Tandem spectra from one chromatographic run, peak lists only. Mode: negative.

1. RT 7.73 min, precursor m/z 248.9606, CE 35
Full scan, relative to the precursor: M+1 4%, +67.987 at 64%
79.0059, 47
91.9991, 48
92.9195, 154
112.9853, 999
136.9093, 132
164.0358, 60

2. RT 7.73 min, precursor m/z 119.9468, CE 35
61.9881, 999
86.7486, 60
112.5216, 71

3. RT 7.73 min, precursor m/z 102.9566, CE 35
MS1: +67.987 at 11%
52.8426, 817
55.0885, 813
58.7889, 798
81.2848, 816
86.9318, 862
89.6483, 999

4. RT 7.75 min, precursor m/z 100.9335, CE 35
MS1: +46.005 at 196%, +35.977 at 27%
51.9669, 805
52.1136, 752
53.8602, 769
54.3842, 913
56.6989, 865
61.5393, 874
65.6415, 863
85.6265, 999
90.4117, 871

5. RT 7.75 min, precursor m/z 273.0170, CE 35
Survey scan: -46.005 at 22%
61.9880, 396
72.0776, 371
92.9951, 362
122.9189, 338
128.9951, 503
134.8495, 315
169.0076, 999

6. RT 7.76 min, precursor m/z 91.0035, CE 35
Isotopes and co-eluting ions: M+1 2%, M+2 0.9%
57.8961, 718
63.7494, 807
66.8084, 999

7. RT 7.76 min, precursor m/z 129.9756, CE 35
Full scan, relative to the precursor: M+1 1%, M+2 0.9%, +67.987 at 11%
61.9881, 999

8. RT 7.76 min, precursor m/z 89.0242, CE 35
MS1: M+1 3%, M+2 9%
53.3829, 104
56.2568, 125
59.0133, 114
60.8711, 108
64.3010, 123
89.0242, 999

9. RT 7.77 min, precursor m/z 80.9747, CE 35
53.2213, 903
56.3851, 999
70.8057, 867
70.9028, 818
73.6601, 881

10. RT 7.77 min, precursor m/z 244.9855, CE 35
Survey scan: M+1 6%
60.9145, 42
61.9878, 55
64.0352, 37
68.9953, 149
98.8525, 36
125.1286, 35
141.9537, 36
150.8053, 35
166.0202, 37
180.9891, 999

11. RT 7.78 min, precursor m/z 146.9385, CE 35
61.9881, 999

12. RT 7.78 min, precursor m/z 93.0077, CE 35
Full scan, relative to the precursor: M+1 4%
57.4027, 927
59.0787, 879
68.3706, 830
73.0096, 999

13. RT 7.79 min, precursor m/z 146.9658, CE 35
61.9881, 999

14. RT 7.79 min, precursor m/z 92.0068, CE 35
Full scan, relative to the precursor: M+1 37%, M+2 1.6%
53.6921, 999
55.9324, 851
59.0452, 790
86.9473, 899

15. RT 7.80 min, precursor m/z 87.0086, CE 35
58.4986, 667
60.5171, 768
66.4356, 778
70.5890, 786
78.4469, 718
87.0085, 999

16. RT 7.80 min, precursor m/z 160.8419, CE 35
104.9857, 464
115.0923, 289
132.9802, 449
160.8415, 999

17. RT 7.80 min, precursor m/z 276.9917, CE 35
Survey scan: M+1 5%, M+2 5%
61.9880, 92
70.9482, 47
110.8652, 45
116.8685, 47
134.8796, 45
138.8987, 42
192.9892, 999

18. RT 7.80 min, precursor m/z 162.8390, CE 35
51.7902, 250
54.1067, 285
54.6665, 251
59.4985, 253
61.9879, 362
64.1158, 241
65.1513, 267
65.2082, 265
65.3034, 268
93.4521, 271
101.4625, 258
102.3051, 307
105.6226, 260
106.2311, 251
162.8388, 999

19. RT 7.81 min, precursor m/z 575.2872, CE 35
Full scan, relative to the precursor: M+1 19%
51.0715, 143
208.2469, 144
214.9021, 160
249.0512, 168
344.9848, 175
575.2875, 999

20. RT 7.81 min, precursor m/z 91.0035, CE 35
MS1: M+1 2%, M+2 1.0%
50.7699, 999
54.2915, 894
55.7609, 865
60.9926, 800
63.4039, 876
64.6395, 854
65.5250, 899
66.4298, 855
67.3568, 873
81.7026, 995

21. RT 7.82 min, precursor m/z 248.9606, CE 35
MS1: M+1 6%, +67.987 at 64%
92.9195, 185
112.9853, 999
136.9095, 114
155.1364, 46
191.0083, 52

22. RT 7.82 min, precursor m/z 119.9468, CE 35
61.9881, 999
90.9562, 49
97.0966, 53
98.9254, 59
108.9497, 54

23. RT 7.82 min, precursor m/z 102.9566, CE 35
52.8103, 839
56.2752, 990
72.5503, 999
94.6586, 915

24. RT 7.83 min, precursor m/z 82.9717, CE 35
51.1293, 944
54.4971, 961
66.5389, 956
68.2369, 882
70.4486, 999

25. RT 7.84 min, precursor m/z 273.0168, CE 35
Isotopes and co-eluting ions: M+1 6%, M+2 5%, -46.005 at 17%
61.9880, 538
128.9957, 424
142.9920, 348
149.0020, 365
158.9504, 400
169.0078, 999
189.9021, 326

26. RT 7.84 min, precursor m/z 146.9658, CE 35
61.9881, 999

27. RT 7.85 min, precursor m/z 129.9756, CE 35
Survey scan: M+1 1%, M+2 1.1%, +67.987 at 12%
61.9881, 999

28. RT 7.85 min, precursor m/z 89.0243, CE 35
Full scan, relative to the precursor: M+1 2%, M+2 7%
50.8681, 116
58.9666, 118
69.4136, 107
71.2340, 150
72.2653, 120
86.6938, 126
89.0241, 999

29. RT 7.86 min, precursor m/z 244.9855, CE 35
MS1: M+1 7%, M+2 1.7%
51.9419, 33
61.9880, 73
68.9954, 95
75.8920, 41
89.8760, 33
129.9540, 37
155.9043, 39
180.9891, 999
216.1544, 39
225.7820, 36
241.8474, 34

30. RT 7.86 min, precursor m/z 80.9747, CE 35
53.7321, 840
54.4846, 748
55.9994, 816
61.8008, 759
63.3483, 761
71.4850, 999

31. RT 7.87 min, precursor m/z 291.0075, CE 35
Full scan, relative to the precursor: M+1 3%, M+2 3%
61.9879, 143
73.9513, 61
100.0858, 82
116.9953, 259
156.8309, 68
166.9921, 663
181.2119, 75
186.9986, 999
207.0048, 362
210.1112, 84
220.9460, 60
221.1598, 67
264.9631, 78
266.0634, 64
283.6870, 74

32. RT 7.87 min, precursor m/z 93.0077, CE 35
67.0781, 862
76.5669, 791
90.7756, 999

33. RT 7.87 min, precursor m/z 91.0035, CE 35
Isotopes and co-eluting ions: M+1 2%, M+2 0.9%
60.4318, 999
78.2701, 831
84.7583, 796
84.9891, 832

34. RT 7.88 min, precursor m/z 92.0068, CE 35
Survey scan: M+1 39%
53.9758, 941
55.7258, 922
61.3996, 939
68.2602, 849
82.3369, 994
85.3613, 999
87.3702, 933

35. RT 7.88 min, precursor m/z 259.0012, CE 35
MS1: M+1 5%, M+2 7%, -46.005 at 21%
53.9069, 67
58.9586, 147
61.9880, 137
72.0871, 75
101.9608, 78
102.9485, 999
146.9384, 430
154.9923, 645
174.9986, 537
195.0047, 84
246.7879, 73

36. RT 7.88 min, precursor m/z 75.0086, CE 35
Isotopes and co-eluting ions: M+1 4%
59.1745, 183
75.0085, 999

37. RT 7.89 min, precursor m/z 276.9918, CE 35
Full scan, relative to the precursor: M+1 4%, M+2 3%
52.0579, 45
52.9762, 38
61.9879, 119
90.9395, 42
192.9891, 999
212.9954, 79

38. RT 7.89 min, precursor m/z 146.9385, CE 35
61.9881, 999

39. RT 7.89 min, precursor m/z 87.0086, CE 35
50.6495, 797
59.2834, 999
59.9736, 861
61.3706, 916
62.0943, 875
71.5812, 828
77.2933, 755
77.6936, 800
81.1304, 787
85.2575, 961
87.0083, 821

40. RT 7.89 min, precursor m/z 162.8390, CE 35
60.9397, 264
84.0222, 269
107.8525, 285
118.9921, 576
162.8387, 999

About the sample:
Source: Vibrio cholerae
Instrument: Thermo Fusion Orbitrap
Sample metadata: strain: N16961 background; material: bacterial cells; method: rp neg; genotype: wild type; sample source: Bacterial origin
Data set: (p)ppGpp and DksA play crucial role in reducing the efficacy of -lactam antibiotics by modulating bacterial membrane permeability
